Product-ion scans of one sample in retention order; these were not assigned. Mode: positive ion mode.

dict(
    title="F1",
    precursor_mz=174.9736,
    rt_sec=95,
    ions={116.9783: 40, 120.9423: 41, 120.9577: 43, 122.9468: 45, 129.0181: 38, 138.8753: 33, 138.9507: 100, 156.9626: 36, 168.9692: 33, 174.9764: 72}
)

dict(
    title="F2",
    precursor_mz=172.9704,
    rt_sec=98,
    ions={106.9947: 42, 111.0709: 43, 115.9969: 47, 116.9334: 48, 116.9722: 41, 117.9342: 33, 134.9467: 71, 136.9261: 42, 152.9537: 46, 156.9647: 100}
)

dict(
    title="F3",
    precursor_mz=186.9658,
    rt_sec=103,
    ions={91.0552: 39, 116.9696: 100, 118.9348: 45, 118.9681: 41, 120.9532: 67, 126.9651: 43, 126.9825: 39, 156.9609: 65, 174.9640: 42, 174.9903: 45}
)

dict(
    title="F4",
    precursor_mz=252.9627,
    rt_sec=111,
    ions={121.1043: 28, 147.9262: 27, 161.9420: 33, 166.9546: 26, 198.9328: 100, 202.9352: 33, 203.9344: 34, 210.9748: 26, 216.9379: 37, 234.9456: 77}
)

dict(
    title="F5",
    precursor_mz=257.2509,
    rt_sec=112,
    ions={146.9644: 39, 169.0882: 35, 174.9377: 39, 175.0352: 38, 198.9089: 33, 200.9300: 100, 216.9428: 42, 217.9289: 31, 234.9419: 70, 252.9484: 38}
)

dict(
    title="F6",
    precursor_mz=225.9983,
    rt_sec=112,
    ions={65.9918: 40, 115.9562: 43, 116.9743: 41, 134.9444: 41, 149.9057: 39, 156.9723: 100, 173.9231: 39, 174.9825: 59, 184.9709: 40, 201.1727: 38}
)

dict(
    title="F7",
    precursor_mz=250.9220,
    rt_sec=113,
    ions={111.0436: 58, 174.9878: 48, 183.9189: 42, 198.9282: 58, 216.9337: 62, 228.9960: 42, 234.9489: 100, 236.8968: 41, 248.9380: 44, 249.0353: 43}
)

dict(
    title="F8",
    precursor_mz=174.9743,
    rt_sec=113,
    ions={116.9333: 25, 122.9396: 27, 133.9783: 25, 134.9443: 24, 138.9499: 54, 140.9622: 28, 156.9609: 100, 157.9638: 24, 158.9671: 25, 174.9740: 80}
)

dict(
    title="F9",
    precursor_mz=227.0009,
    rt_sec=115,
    ions={95.0832: 29, 98.9615: 30, 119.9713: 33, 140.9823: 33, 166.9577: 35, 174.9839: 37, 176.9784: 31, 184.9692: 100, 203.0712: 38, 210.9891: 34}
)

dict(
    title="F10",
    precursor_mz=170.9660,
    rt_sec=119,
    ions={90.9033: 41, 94.0652: 31, 106.9585: 36, 111.0205: 7, 116.9333: 100, 134.9436: 69, 134.9859: 50, 152.9522: 36, 154.9476: 35}
)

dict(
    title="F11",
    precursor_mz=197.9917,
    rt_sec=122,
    ions={101.9549: 45, 107.0820: 59, 132.9541: 48, 134.9558: 55, 138.9522: 100, 156.9580: 58, 156.9758: 89, 174.9780: 86, 175.9684: 46, 176.9768: 47}
)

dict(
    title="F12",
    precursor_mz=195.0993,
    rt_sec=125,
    ions={137.9761: 33, 139.0067: 36, 140.9632: 31, 141.9520: 32, 142.0028: 32, 152.9500: 31, 156.9615: 100, 158.9647: 31, 172.9926: 29, 174.9734: 29}
)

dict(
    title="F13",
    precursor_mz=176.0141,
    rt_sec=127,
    ions={120.9576: 59, 122.9424: 28, 131.1337: 28, 138.9520: 100, 139.9516: 32, 140.9555: 43, 156.9742: 36, 157.9625: 28, 158.9521: 29, 173.0004: 28}
)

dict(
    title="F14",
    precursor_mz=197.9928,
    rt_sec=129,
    ions={97.0908: 47, 116.9291: 51, 120.9598: 70, 123.0814: 46, 127.9465: 49, 140.9589: 100, 155.9577: 44, 156.9625: 67, 158.9546: 44, 175.9671: 46}
)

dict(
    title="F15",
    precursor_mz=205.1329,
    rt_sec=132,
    ions={104.9570: 34, 116.9807: 39, 121.9534: 43, 137.9737: 39, 138.9620: 43, 138.9939: 100, 147.9649: 45, 171.0269: 38, 174.9772: 45, 175.9658: 55}
)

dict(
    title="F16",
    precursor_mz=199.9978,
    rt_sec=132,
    ions={100.9566: 33, 120.9554: 36, 122.9521: 40, 134.9374: 98, 138.9546: 63, 140.9597: 33, 145.9238: 36, 156.9621: 78, 158.9711: 33, 174.9724: 100}
)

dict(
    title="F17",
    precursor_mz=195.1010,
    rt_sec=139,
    ions={104.9815: 21, 116.9334: 26, 118.9218: 30, 120.9576: 34, 122.9467: 27, 134.9454: 25, 136.9284: 21, 138.9516: 45, 156.9617: 100, 174.9810: 33}
)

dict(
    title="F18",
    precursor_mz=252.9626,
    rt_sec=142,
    ions={97.9949: 28, 98.9607: 30, 114.9553: 25, 172.9400: 29, 178.9325: 25, 180.9177: 52, 181.9160: 31, 216.9428: 86, 234.9506: 100, 248.9472: 32}
)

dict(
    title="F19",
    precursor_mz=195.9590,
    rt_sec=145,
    ions={95.9547: 28, 116.9356: 28, 121.0868: 29, 134.9372: 27, 134.9675: 28, 138.9520: 50, 139.9563: 30, 156.0795: 25, 156.9636: 67, 174.9721: 100}
)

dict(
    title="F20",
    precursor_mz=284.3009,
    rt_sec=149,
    ions={93.0699: 42, 127.0029: 40, 130.0646: 61, 184.9675: 100, 203.9202: 59, 226.1435: 47, 231.9388: 52, 237.8810: 42, 250.9107: 46, 260.9077: 49}
)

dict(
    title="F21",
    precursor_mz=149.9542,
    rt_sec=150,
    ions={94.0653: 57, 104.0131: 63, 110.0079: 37, 116.9309: 100, 119.0565: 37, 128.0209: 54, 133.9797: 55, 134.9398: 46, 136.9937: 63, 142.9793: 52}
)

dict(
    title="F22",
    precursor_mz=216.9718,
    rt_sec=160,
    ions={101.9449: 44, 134.9583: 53, 136.9191: 47, 145.9503: 43, 152.9524: 40, 158.9213: 66, 158.9722: 42, 163.9772: 58, 174.9746: 100, 186.9299: 51}
)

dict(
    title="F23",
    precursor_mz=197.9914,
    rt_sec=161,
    ions={123.0814: 32, 138.9489: 100, 140.9659: 34, 152.9510: 38, 156.9632: 61, 157.9700: 34, 174.9663: 35, 175.9316: 31, 175.9861: 38, 176.9838: 38}
)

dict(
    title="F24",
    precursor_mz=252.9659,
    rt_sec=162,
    ions={141.0249: 37, 155.9229: 30, 156.9734: 29, 198.9279: 100, 199.9100: 30, 207.9302: 42, 216.9412: 41, 218.9320: 43, 231.0123: 33, 234.9449: 66}
)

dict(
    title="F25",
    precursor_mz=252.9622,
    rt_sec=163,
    ions={137.9970: 53, 164.9265: 70, 180.9188: 68, 198.9255: 100, 200.9250: 81, 208.0736: 49, 214.9363: 48, 216.9368: 85, 218.9289: 50, 234.9506: 86}
)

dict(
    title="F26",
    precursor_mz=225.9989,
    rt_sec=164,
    ions={116.9726: 64, 118.9685: 48, 120.9523: 100, 122.9598: 56, 125.0722: 43, 134.9362: 48, 152.9597: 52, 156.9709: 51, 177.9091: 54, 184.9706: 62}
)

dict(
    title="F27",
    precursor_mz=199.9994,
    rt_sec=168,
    ions={120.9554: 51, 128.0591: 40, 134.9420: 40, 138.9515: 97, 156.9614: 100, 158.9722: 63, 168.9639: 39, 170.9593: 45, 174.9691: 93, 187.0768: 39}
)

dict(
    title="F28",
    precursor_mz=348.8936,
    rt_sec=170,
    ions={175.0561: 71, 203.0599: 55, 212.9190: 76, 237.9362: 98, 256.8823: 66, 284.9611: 100, 285.0585: 40, 291.1494: 47, 294.1764: 41, 329.8745: 83}
)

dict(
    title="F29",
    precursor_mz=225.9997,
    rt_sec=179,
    ions={118.9653: 52, 128.9527: 48, 138.9627: 100, 148.9448: 54, 156.9756: 55, 162.0942: 47, 166.9625: 77, 174.9774: 45, 183.9514: 53, 184.9662: 71}
)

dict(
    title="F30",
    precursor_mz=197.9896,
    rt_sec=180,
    ions={98.9926: 50, 116.9765: 74, 134.9421: 66, 136.9192: 68, 138.9498: 100, 154.9354: 43, 158.9728: 48, 168.9702: 46, 174.9730: 58, 176.9756: 45}
)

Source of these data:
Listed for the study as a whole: Acropora, Porites
Acquired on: maXis
Preparation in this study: Tissue discs extracted in 70% methanol/30% water; Bruker maXis qTOF, water-acetonitrile gradient with 0.1% formic acid, 0.5 ml/min, positive mode data-dependent MS/MS.
Transect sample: D
Method: maXis qTOF positive mode
Material: coral or algae tissue disc
Setting: Malden island
Extract: 70% methanol
Title: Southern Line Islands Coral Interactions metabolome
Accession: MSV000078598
